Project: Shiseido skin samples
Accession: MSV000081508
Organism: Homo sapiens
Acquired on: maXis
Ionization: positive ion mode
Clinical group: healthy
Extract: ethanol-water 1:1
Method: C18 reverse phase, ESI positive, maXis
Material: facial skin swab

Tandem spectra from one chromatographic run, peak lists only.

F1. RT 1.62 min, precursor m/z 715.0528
(314.8595,319)
(365.9266,260)
(392.8304,255)
(394.8562,262)
(410.8359,556)
(428.8495,509)
(448.8664,246)
(464.8736,346)
(466.9567,316)
(580.9511,999)

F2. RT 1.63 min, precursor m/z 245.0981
(183.1224,119)
(203.0710,63)
(211.1416,132)
(222.0767,56)
(227.1298,126)
(229.0623,75)
(245.1012,999)

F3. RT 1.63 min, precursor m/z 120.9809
(84.9621,999)
(91.0304,46)
(102.9694,986)
(104.0085,192)

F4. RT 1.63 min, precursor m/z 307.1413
(154.0757,340)
(171.1357,274)
(191.0647,243)
(209.0707,211)
(210.0739,268)
(211.0239,237)
(229.0717,285)
(234.0786,117)
(289.1841,205)
(305.1595,999)

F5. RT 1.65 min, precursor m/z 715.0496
(290.3579,334)
(332.8657,350)
(350.8768,343)
(410.8446,339)
(428.8621,414)
(446.8641,562)
(464.8770,517)
(484.9652,663)
(580.9573,999)
(581.9553,341)

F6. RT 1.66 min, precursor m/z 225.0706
(155.1414,214)
(156.0737,265)
(157.0869,362)
(159.9764,294)
(161.0630,351)
(179.0667,311)
(184.9694,334)
(197.0795,999)
(202.9791,265)
(211.0463,208)

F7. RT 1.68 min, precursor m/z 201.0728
(154.0807,392)
(179.0996,79)
(194.9832,239)
(201.0733,999)

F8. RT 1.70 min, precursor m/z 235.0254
(112.9941,252)
(146.9757,215)
(189.0441,171)
(191.0612,719)
(207.0311,999)
(207.0656,199)
(209.0663,429)
(219.0530,672)
(219.0990,228)
(235.0259,553)

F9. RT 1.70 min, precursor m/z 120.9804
(84.9598,999)
(85.9606,280)
(102.9710,337)
(105.0696,305)
(120.9770,244)

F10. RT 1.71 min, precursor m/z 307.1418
(171.0622,354)
(191.0616,285)
(209.0746,191)
(229.0769,200)
(237.0717,177)
(252.0147,148)
(305.0506,411)
(305.1563,999)
(305.1998,203)
(307.1381,671)

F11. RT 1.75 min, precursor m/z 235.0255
(112.9915,196)
(173.0442,207)
(189.0426,160)
(205.0178,138)
(207.0308,548)
(208.0331,105)
(209.0703,217)
(217.0978,101)
(219.0537,999)
(235.0269,454)

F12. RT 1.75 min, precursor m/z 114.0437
(105.0401,696)
(114.0417,999)

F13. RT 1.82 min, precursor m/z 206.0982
(117.0354,95)
(139.0514,999)
(148.0600,248)
(149.0571,108)
(163.0304,86)
(163.9392,51)
(165.0352,83)
(186.9666,74)

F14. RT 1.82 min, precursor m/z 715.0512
(392.8352,383)
(410.8400,220)
(428.8544,362)
(429.8626,290)
(430.8499,229)
(446.8572,260)
(464.8802,496)
(466.9698,223)
(580.9639,999)
(582.9669,223)

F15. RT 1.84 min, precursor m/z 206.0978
(139.0521,999)
(140.1251,44)
(141.0913,186)
(141.1814,31)
(145.9565,247)
(147.9893,230)
(148.0607,547)
(154.0688,264)

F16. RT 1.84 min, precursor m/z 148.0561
(92.9398,602)
(96.0352,564)
(96.9814,198)
(107.8630,198)
(114.0437,709)
(126.0468,999)
(133.0137,526)

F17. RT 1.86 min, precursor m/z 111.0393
(79.0179,302)
(88.0228,250)
(97.0300,253)
(98.5134,694)
(99.5317,999)

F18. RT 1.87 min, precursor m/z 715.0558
(314.8586,323)
(392.8321,624)
(410.8434,267)
(446.8615,590)
(464.8819,207)
(466.8797,301)
(484.9695,398)
(580.9542,999)
(581.9615,396)
(582.9630,454)

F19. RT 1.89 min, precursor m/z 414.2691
(113.0581,77)
(220.1527,401)
(220.1790,72)
(259.0456,84)
(264.1818,153)
(308.2110,142)
(349.9801,73)
(350.8756,66)
(367.0945,72)
(414.2694,999)

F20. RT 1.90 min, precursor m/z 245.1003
(132.0305,173)
(169.1190,88)
(178.0482,147)
(209.0634,30)
(211.1483,175)
(245.0971,999)

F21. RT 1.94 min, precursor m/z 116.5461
(96.0347,227)
(99.0037,147)
(105.0390,999)
(113.9712,71)
(114.0421,523)
(115.0220,138)

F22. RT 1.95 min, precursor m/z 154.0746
(105.0373,194)
(114.0440,26)
(115.0075,39)
(123.0549,23)
(125.0553,21)
(133.0146,51)
(134.0551,79)
(136.1010,61)
(151.0302,43)
(154.0745,999)

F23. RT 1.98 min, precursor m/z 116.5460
(105.0117,433)
(105.0408,999)
(114.0460,799)

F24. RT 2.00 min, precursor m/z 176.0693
(131.9940,37)
(134.0608,47)
(145.0128,43)
(153.0304,48)
(154.0578,140)
(154.0726,76)
(156.9680,61)
(157.0825,81)
(163.0170,34)
(176.0707,999)

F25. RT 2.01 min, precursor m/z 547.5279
(293.8319,196)
(375.0663,209)
(404.0079,245)
(412.9735,231)
(413.2592,191)
(424.4942,205)
(425.9884,182)
(433.0847,205)
(526.9869,247)
(547.5267,999)

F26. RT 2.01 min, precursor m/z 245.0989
(109.0995,579)
(173.9922,579)
(175.0250,496)
(176.0659,859)
(177.0767,859)
(193.9600,999)
(209.0747,796)
(217.0195,713)

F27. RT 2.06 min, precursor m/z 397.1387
(189.0406,64)
(191.0602,121)
(192.0639,106)
(263.0760,160)
(281.0879,77)
(306.1307,65)
(307.1372,102)
(351.1349,999)
(352.3761,72)
(353.1479,88)

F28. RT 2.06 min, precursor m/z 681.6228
(154.0748,999)
(155.0721,68)
(191.0575,67)
(307.1465,183)
(348.9760,53)
(547.5300,584)
(548.0347,113)
(556.5308,261)
(557.0436,53)
(614.5748,135)

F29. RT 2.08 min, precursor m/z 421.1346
(191.0584,177)
(193.0528,274)
(211.0648,410)
(241.0309,104)
(259.0617,101)
(287.0453,97)
(287.1201,98)
(305.0538,999)
(307.1421,128)
(421.1351,121)

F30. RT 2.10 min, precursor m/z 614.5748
(114.0469,171)
(116.0499,167)
(154.0730,999)
(307.1450,350)
(389.9024,145)
(393.4497,159)
(547.5247,389)
(548.0236,189)
(556.5139,320)
(556.5660,181)

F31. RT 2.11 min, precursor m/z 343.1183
(133.0827,104)
(173.0460,118)
(191.0633,139)
(209.0236,194)
(209.0701,302)
(227.0366,822)
(228.0473,116)
(245.0480,187)
(283.1739,230)
(307.1426,999)

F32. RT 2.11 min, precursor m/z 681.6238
(154.0750,999)
(155.0683,60)
(191.0555,70)
(307.1425,244)
(308.1441,102)
(345.8701,63)
(547.5260,560)
(548.0400,110)
(556.5337,93)
(567.0950,72)

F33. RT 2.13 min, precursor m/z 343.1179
(171.0343,142)
(189.0663,180)
(191.0545,205)
(209.0228,197)
(209.0681,404)
(227.0336,627)
(229.0304,281)
(245.0433,302)
(284.1742,214)
(307.1402,999)

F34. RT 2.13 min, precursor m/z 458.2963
(176.0645,187)
(211.0653,216)
(220.1626,202)
(264.1884,180)
(290.1924,189)
(305.1580,138)
(316.9197,139)
(391.0866,176)
(440.2812,189)
(458.2943,999)

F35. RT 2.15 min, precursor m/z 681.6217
(154.0760,999)
(209.0718,92)
(250.9265,68)
(307.1436,178)
(547.5302,638)
(547.6721,117)
(548.0253,232)
(556.5285,136)
(557.0385,89)
(614.5743,111)

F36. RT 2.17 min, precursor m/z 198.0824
(126.0502,60)
(132.0421,54)
(139.0354,52)
(154.0559,213)
(162.0804,28)
(174.9863,25)
(175.0279,33)
(176.0677,157)
(178.0695,37)
(198.0818,999)

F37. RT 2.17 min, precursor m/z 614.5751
(115.0069,489)
(134.0616,271)
(154.0757,999)
(155.0782,222)
(453.9575,216)
(496.0392,220)
(547.5284,580)
(548.0295,240)
(556.5333,429)
(558.0411,282)

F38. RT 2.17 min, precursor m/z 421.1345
(191.0830,106)
(193.0559,200)
(211.0672,216)
(241.0341,298)
(259.0468,93)
(287.0378,139)
(305.0533,999)
(306.0551,74)
(307.1389,71)
(421.1332,93)

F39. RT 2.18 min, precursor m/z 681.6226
(154.0748,999)
(156.0724,169)
(209.0770,119)
(307.1477,223)
(547.5334,694)
(548.0317,191)
(548.0711,153)
(556.5365,309)
(615.0868,128)
(677.9706,135)

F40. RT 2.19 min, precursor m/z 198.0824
(123.0352,23)
(130.0460,13)
(132.0412,32)
(140.0407,16)
(145.0525,21)
(153.0495,16)
(154.0585,69)
(176.0686,124)
(189.0404,14)
(198.0828,999)

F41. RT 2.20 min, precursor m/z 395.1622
(224.9214,104)
(237.0695,167)
(263.0713,100)
(279.0841,100)
(281.0919,71)
(282.0957,93)
(307.1050,91)
(351.1269,146)
(393.1776,87)
(395.1634,999)

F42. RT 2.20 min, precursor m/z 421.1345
(191.0530,90)
(193.0555,164)
(211.0621,335)
(287.0380,288)
(287.1332,134)
(305.0531,999)
(306.0478,116)
(307.1470,182)
(371.0410,85)
(421.1380,115)

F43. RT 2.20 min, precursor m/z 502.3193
(246.1608,55)
(264.1854,60)
(290.1942,54)
(308.2054,236)
(352.2357,164)
(378.0629,57)
(396.2635,92)
(397.2679,72)
(498.5066,65)
(502.3203,999)

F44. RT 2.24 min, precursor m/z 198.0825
(87.0259,13)
(119.0352,19)
(132.0411,45)
(145.0504,79)
(154.0586,78)
(163.0305,16)
(167.0647,26)
(176.0699,219)
(187.0298,13)
(198.0828,999)

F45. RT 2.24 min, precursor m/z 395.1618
(138.0399,58)
(141.0923,60)
(219.0508,123)
(256.9923,53)
(281.0934,56)
(305.1296,56)
(307.1398,106)
(326.1151,93)
(369.0994,59)
(395.1674,999)

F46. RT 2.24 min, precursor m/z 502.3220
(229.0500,39)
(246.1684,59)
(291.9918,41)
(308.2062,174)
(309.2130,63)
(352.2352,85)
(396.2590,42)
(409.1257,39)
(440.2794,67)
(502.3228,999)

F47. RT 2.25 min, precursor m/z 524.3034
(241.0803,70)
(307.1371,69)
(345.1709,62)
(351.9073,68)
(412.4571,66)
(433.1246,62)
(498.4932,134)
(498.9958,119)
(507.5008,128)
(524.3038,999)

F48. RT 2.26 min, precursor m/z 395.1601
(165.0509,77)
(173.9293,73)
(191.0574,102)
(263.0770,102)
(279.0753,125)
(281.0833,97)
(319.8691,67)
(351.1310,188)
(393.1723,104)
(395.1607,999)

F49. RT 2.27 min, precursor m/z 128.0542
(87.0252,305)
(96.0333,369)
(99.0024,290)
(105.0353,999)
(114.0438,433)
(115.0077,286)

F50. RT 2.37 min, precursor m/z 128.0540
(96.0335,490)
(99.0018,896)
(105.0397,972)
(114.0443,999)
(115.0098,441)
(123.0506,446)
(124.9947,149)

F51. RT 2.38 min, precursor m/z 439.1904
(189.0382,40)
(209.0750,51)
(235.1459,54)
(279.9961,40)
(321.1129,54)
(325.0154,39)
(359.0144,42)
(395.1523,58)
(437.1955,185)
(439.1954,999)

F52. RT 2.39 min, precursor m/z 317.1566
(127.9548,57)
(145.9930,46)
(179.0617,27)
(220.0919,75)
(237.0589,40)
(262.9155,64)
(302.2897,18)
(315.1765,74)
(317.1573,999)

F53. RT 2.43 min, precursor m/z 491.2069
(280.9457,112)
(316.1485,118)
(339.0281,100)
(374.9964,103)
(377.9044,107)
(423.2226,881)
(424.2245,357)
(435.4500,103)
(445.2032,999)
(446.2054,342)

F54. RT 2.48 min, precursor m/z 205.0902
(119.0308,13)
(145.0159,15)
(148.0545,26)
(154.0772,16)
(161.0634,140)
(163.0621,13)
(183.0778,336)
(185.0745,19)
(189.0450,51)
(205.0902,999)

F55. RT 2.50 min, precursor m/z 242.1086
(154.0558,19)
(167.0656,28)
(176.0699,28)
(189.0751,22)
(198.0810,29)
(207.0553,20)
(219.0529,25)
(220.0957,135)
(237.0622,19)
(242.1091,999)

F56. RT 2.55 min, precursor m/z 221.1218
(96.0316,100)
(114.0447,42)
(125.0540,54)
(142.0514,44)
(154.0745,999)
(154.1019,47)
(171.0386,57)
(203.0753,75)
(209.0752,68)
(211.0651,57)

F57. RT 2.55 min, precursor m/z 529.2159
(176.1481,64)
(241.9469,58)
(373.9810,52)
(439.1967,61)
(454.8125,51)
(460.0232,52)
(483.2097,721)
(484.2162,239)
(526.9940,64)
(527.2434,999)

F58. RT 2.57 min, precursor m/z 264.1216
(167.0663,11)
(176.0691,11)
(198.0813,27)
(207.0510,10)
(219.0545,10)
(220.0952,39)
(233.0702,16)
(237.0615,14)
(242.1084,116)
(264.1223,999)

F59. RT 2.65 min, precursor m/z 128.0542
(86.0439,175)
(96.9913,164)
(105.0388,953)
(114.0436,999)
(115.0112,45)
(125.8832,56)
(126.0536,178)

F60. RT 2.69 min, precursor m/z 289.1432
(154.0756,342)
(157.0832,999)
(263.0824,36)
(265.1235,43)
(266.1246,48)
(287.1397,114)

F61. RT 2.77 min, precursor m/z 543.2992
(89.0609,82)
(113.0631,44)
(133.0856,136)
(155.0685,101)
(243.1202,64)
(307.1995,53)
(333.1917,48)
(393.2237,48)
(541.2607,999)
(543.3022,761)

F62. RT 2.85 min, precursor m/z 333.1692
(89.0598,31)
(133.0850,27)
(169.0605,23)
(207.0504,20)
(310.1452,16)
(317.1600,26)
(330.6563,31)
(331.1653,161)
(331.6650,29)
(333.1704,999)

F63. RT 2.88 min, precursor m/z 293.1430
(157.0831,714)
(158.0873,87)
(189.0439,47)
(196.0856,28)
(233.0686,54)
(249.1146,26)
(251.0846,50)
(271.1278,119)
(277.0973,27)
(293.1435,999)

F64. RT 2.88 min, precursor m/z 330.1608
(89.0599,75)
(101.0618,66)
(167.0648,91)
(189.0764,139)
(211.0885,123)
(233.1022,102)
(255.1132,82)
(277.0990,55)
(308.1504,113)
(330.1609,999)

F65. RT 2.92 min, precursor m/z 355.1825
(173.0489,91)
(191.0586,203)
(209.0687,183)
(219.0524,591)
(220.0564,94)
(237.0634,999)
(238.0649,183)
(307.1422,363)
(353.1761,153)
(355.1815,923)

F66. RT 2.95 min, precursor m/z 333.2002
(89.0593,627)
(101.0587,230)
(133.0852,999)
(145.0907,162)
(177.1149,179)
(221.1532,116)
(236.1487,136)
(239.1483,135)
(327.2039,156)
(333.2034,136)

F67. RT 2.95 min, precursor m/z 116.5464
(99.0827,470)
(114.5464,516)
(115.0083,516)
(116.5463,999)

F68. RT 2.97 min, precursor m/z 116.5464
(77.0619,135)
(100.0240,283)
(105.0397,999)
(114.0431,450)
(115.0049,135)
(115.0446,159)

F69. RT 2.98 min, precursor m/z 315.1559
(133.0874,45)
(197.0820,63)
(227.0904,56)
(237.0621,55)
(271.1327,48)
(293.1538,369)
(303.1117,38)
(307.1675,66)
(313.1320,59)
(315.1562,999)

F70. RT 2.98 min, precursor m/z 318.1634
(193.0673,684)
(262.1564,480)
(270.2019,402)
(275.0803,388)
(295.1393,383)
(304.0582,378)
(308.6709,572)
(316.1479,722)
(316.6608,524)
(318.1606,999)

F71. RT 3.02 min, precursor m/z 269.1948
(117.0409,30)
(117.0914,272)
(121.0285,145)
(133.0894,30)
(135.1016,999)
(135.1704,31)
(136.1078,45)
(157.0820,45)
(194.9939,44)

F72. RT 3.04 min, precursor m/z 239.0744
(121.0283,999)
(152.0288,102)
(157.0830,95)
(163.0514,134)
(171.0324,105)
(172.0582,295)
(181.0605,243)
(191.0572,462)
(207.0545,114)
(209.0675,465)

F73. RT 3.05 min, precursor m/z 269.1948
(117.0909,365)
(121.0273,735)
(135.1003,999)
(135.1266,65)
(176.9838,157)
(209.0138,81)
(213.0052,162)
(227.0231,112)
(245.0545,70)
(257.0572,119)

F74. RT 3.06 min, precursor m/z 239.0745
(121.0287,999)
(122.0317,176)
(172.0572,981)
(173.0453,313)
(177.0026,122)
(189.0429,288)
(191.0611,614)
(207.0553,204)
(209.0680,652)
(213.0631,171)

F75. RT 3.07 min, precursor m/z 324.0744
(112.0274,215)
(121.0282,999)
(130.9753,246)
(154.0759,198)
(187.0057,190)
(205.0150,229)
(207.0332,328)
(209.0124,343)
(257.0676,241)
(266.0641,210)

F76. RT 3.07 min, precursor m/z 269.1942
(117.0911,267)
(118.0953,34)
(121.0278,249)
(135.1012,999)
(136.1053,32)
(186.0727,31)
(194.9959,46)
(201.0921,40)
(209.0144,50)
(259.8061,35)

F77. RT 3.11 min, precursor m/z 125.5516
(96.0367,333)
(96.0527,231)
(105.0376,870)
(111.9511,442)
(117.0451,999)
(117.9581,394)

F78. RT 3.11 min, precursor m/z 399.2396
(89.0598,539)
(101.0589,251)
(133.0858,999)
(145.0870,211)
(151.0976,143)
(177.1120,367)
(221.1358,114)
(239.1509,132)
(327.2084,125)
(382.2192,198)

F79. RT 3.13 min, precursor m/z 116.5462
(96.0346,253)
(99.0821,219)
(105.0384,988)
(105.1225,108)
(114.0429,999)
(115.0066,169)

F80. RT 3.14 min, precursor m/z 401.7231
(89.0604,569)
(133.0826,311)
(135.0965,221)
(161.0629,266)
(238.0989,238)
(347.1662,276)
(349.1867,221)
(357.1707,287)
(393.2091,999)
(393.7062,197)

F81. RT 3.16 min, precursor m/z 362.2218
(89.0604,379)
(133.0858,721)
(155.0981,133)
(158.0887,98)
(177.1127,999)
(195.1234,145)
(220.2427,105)
(239.1511,100)
(283.1697,156)
(321.0977,95)

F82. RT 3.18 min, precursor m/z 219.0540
(114.0441,52)
(134.0565,47)
(151.0238,50)
(154.0746,999)
(187.1362,69)
(189.0397,75)
(191.0604,165)
(207.0555,106)
(209.0690,511)
(219.0551,356)

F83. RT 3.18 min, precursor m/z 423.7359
(89.0569,361)
(133.0858,786)
(177.1101,303)
(208.0976,228)
(212.0710,219)
(303.1413,236)
(305.0510,824)
(349.1847,293)
(415.2242,999)
(415.7275,657)

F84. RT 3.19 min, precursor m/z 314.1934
(135.1007,164)
(149.0589,176)
(158.0881,155)
(235.1087,165)
(248.1233,196)
(255.0660,212)
(293.1567,682)
(294.1617,339)
(294.9156,325)
(314.1907,999)

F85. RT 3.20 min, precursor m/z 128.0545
(96.0328,151)
(104.0246,128)
(104.9677,90)
(105.0382,738)
(106.0401,205)
(111.0421,113)
(114.0432,999)
(115.0043,175)
(118.0302,186)
(126.0551,219)

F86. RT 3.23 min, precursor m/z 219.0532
(105.0372,125)
(115.0088,113)
(133.0153,112)
(145.0657,89)
(154.0754,999)
(189.0407,115)
(191.0560,241)
(207.0548,130)
(209.0699,410)
(219.0531,779)

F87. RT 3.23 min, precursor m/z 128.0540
(87.0292,278)
(97.9910,73)
(105.0397,999)
(106.0348,119)
(107.0119,62)
(114.0452,535)
(115.0095,95)
(116.0082,76)
(123.0459,92)
(126.0536,131)

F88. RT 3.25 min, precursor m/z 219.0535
(105.0382,107)
(133.0154,70)
(133.9816,70)
(154.0746,999)
(154.1354,72)
(189.0415,55)
(191.0584,168)
(207.0546,78)
(209.0672,329)
(219.0542,429)

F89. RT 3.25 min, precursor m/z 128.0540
(87.0278,410)
(105.0366,999)
(114.0435,450)
(115.0069,85)

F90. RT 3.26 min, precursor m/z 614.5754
(154.0738,999)
(307.1379,386)
(433.9414,139)
(547.5286,832)
(547.5769,205)
(548.0262,324)
(556.5332,150)
(611.3186,374)
(611.8254,380)
(612.3099,170)

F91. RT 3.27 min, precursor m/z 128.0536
(96.2555,55)
(105.0402,427)
(107.5430,423)
(114.0452,999)
(114.5274,451)
(116.5453,611)
(125.5509,919)

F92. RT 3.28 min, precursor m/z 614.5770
(154.0767,266)
(211.0718,72)
(307.1386,94)
(419.9673,72)
(547.5285,257)
(548.0399,125)
(556.5233,133)
(611.3262,999)
(611.8253,400)
(612.3405,305)

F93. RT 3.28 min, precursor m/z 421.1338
(189.0430,149)
(191.0621,172)
(193.0537,200)
(211.0637,337)
(241.0430,158)
(287.0423,211)
(305.0499,999)
(306.0546,330)
(307.1401,156)
(421.1361,280)

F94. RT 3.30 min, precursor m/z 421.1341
(191.0555,315)
(193.0548,313)
(209.0712,97)
(211.0646,622)
(287.0389,272)
(289.0447,84)
(305.0519,999)
(307.1425,132)
(398.8704,122)
(421.1329,257)

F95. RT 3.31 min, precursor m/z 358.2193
(130.9791,220)
(157.0826,999)
(223.0464,261)
(224.9965,239)
(225.0191,259)
(241.0548,913)
(311.1346,962)
(325.9042,400)
(338.9282,212)
(358.2183,767)

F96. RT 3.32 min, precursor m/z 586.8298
(89.0604,543)
(133.0867,836)
(349.1783,258)
(393.2216,299)
(437.2420,267)
(565.2848,281)
(578.3176,999)
(578.8180,511)
(579.3295,315)
(579.8261,256)

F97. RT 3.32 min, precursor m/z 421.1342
(193.0562,568)
(209.0682,297)
(211.0647,842)
(229.0739,169)
(241.0365,311)
(287.0410,260)
(305.0525,999)
(305.0876,216)
(307.1423,152)
(421.1366,371)

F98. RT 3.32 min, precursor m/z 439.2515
(89.0605,370)
(133.0846,999)
(177.1120,814)
(188.1006,749)
(232.1367,402)
(254.7928,496)
(277.0901,337)
(303.1089,363)
(321.1193,661)
(424.8287,350)

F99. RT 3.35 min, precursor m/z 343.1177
(173.0496,177)
(191.0597,383)
(209.0244,225)
(209.0719,291)
(227.0356,739)
(229.0695,149)
(245.0435,135)
(307.1440,999)
(308.1427,175)
(343.1218,587)

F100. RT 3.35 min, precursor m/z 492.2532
(99.0450,224)
(133.0835,240)
(384.7261,226)
(408.0621,312)
(416.2487,242)
(447.8758,262)
(481.2640,376)
(489.2606,254)
(490.2574,240)
(492.2585,999)

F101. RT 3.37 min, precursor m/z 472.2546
(89.0606,116)
(133.0855,141)
(177.1105,125)
(189.0493,111)
(440.5290,109)
(440.8713,181)
(442.5346,103)
(462.2646,126)
(469.2437,141)
(472.2573,999)

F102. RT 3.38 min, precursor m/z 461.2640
(81.0354,677)
(87.0442,543)
(89.0611,999)
(157.0828,723)
(177.1144,810)
(277.9828,479)
(307.1400,497)
(343.1113,470)
(449.9040,797)
(450.2702,585)

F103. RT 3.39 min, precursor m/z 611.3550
(89.0604,408)
(111.0429,327)
(117.1051,203)
(133.0876,999)
(154.0759,379)
(177.1108,465)
(287.1453,376)
(327.1987,271)
(547.5240,422)
(608.3192,351)

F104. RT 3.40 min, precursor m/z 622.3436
(89.0616,486)
(133.0857,588)
(134.0854,338)
(177.1141,999)
(217.1048,326)
(218.1065,346)
(323.1136,444)
(437.2337,545)
(611.3527,562)
(622.3521,981)

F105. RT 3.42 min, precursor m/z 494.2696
(133.0893,270)
(177.1081,132)
(188.1053,91)
(408.4979,99)
(472.2473,94)
(479.9028,104)
(483.7772,226)
(491.2552,174)
(491.7602,277)
(494.2683,999)

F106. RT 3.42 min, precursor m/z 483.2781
(133.0867,569)
(177.1147,666)
(221.1401,860)
(298.1712,475)
(305.1530,483)
(307.1440,775)
(385.0526,778)
(392.1092,599)
(455.2155,999)
(465.2194,849)

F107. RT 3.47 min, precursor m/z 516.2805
(89.0592,409)
(133.0847,999)
(175.0986,191)
(177.1142,660)
(221.1424,302)
(265.1659,180)
(484.8942,178)
(486.5632,236)
(507.5013,312)
(516.2814,739)

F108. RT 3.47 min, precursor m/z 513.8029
(89.0597,625)
(131.0709,112)
(133.0858,824)
(155.0986,151)
(177.1126,999)
(215.1365,102)
(221.1362,176)
(233.0672,100)
(484.8933,140)
(503.3127,102)

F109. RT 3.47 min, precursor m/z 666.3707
(89.0601,398)
(96.0495,374)
(133.0921,515)
(199.0979,408)
(221.1392,565)
(305.1544,468)
(437.2397,652)
(447.2240,378)
(663.8981,979)
(666.3676,999)

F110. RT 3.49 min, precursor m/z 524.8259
(89.0591,373)
(133.0851,999)
(177.1115,563)
(188.1018,112)
(221.1378,237)
(265.1627,114)
(283.1746,159)
(503.6007,115)
(508.5871,372)
(509.5817,146)

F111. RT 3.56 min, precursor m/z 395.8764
(89.0612,303)
(90.0623,202)
(133.0856,250)
(177.1124,266)
(189.0443,220)
(221.1389,197)
(283.1796,290)
(393.8704,999)
(394.2065,990)
(395.8792,243)

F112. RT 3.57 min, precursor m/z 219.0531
(95.0827,128)
(116.0480,139)
(133.0133,170)
(154.0755,277)
(167.0195,114)
(176.0399,128)
(189.0407,283)
(191.0587,263)
(209.0666,220)
(219.0527,999)

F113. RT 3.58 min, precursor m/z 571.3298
(89.0587,375)
(133.0851,999)
(166.0903,200)
(177.1111,425)
(461.0577,133)
(547.5277,302)
(547.6372,232)
(552.6109,255)
(568.3348,166)
(569.2505,146)

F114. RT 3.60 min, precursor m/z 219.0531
(112.9902,313)
(131.0034,411)
(134.0610,283)
(154.0770,366)
(173.0454,357)
(189.0456,744)
(191.0565,590)
(193.0620,207)
(209.0668,612)
(219.0528,999)

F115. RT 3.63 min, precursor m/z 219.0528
(95.0848,192)
(151.0337,188)
(154.0744,643)
(173.0471,213)
(191.0599,388)
(194.9862,188)
(207.0549,354)
(209.0681,999)
(210.0785,184)
(219.0523,474)

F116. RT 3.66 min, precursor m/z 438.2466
(89.0602,648)
(133.0868,999)
(144.0767,280)
(166.0873,380)
(177.1120,638)
(189.0435,238)
(210.1157,362)
(233.0691,311)
(254.1388,302)
(283.1728,239)

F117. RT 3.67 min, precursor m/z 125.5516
(88.9909,183)
(90.9487,297)
(96.0292,78)
(105.0393,548)
(114.0425,999)

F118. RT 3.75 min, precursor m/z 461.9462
(89.0608,542)
(102.0673,87)
(131.0697,147)
(133.0853,999)
(155.0998,67)
(177.1122,381)
(221.1376,162)
(265.1644,76)
(327.2109,87)
(459.2870,80)
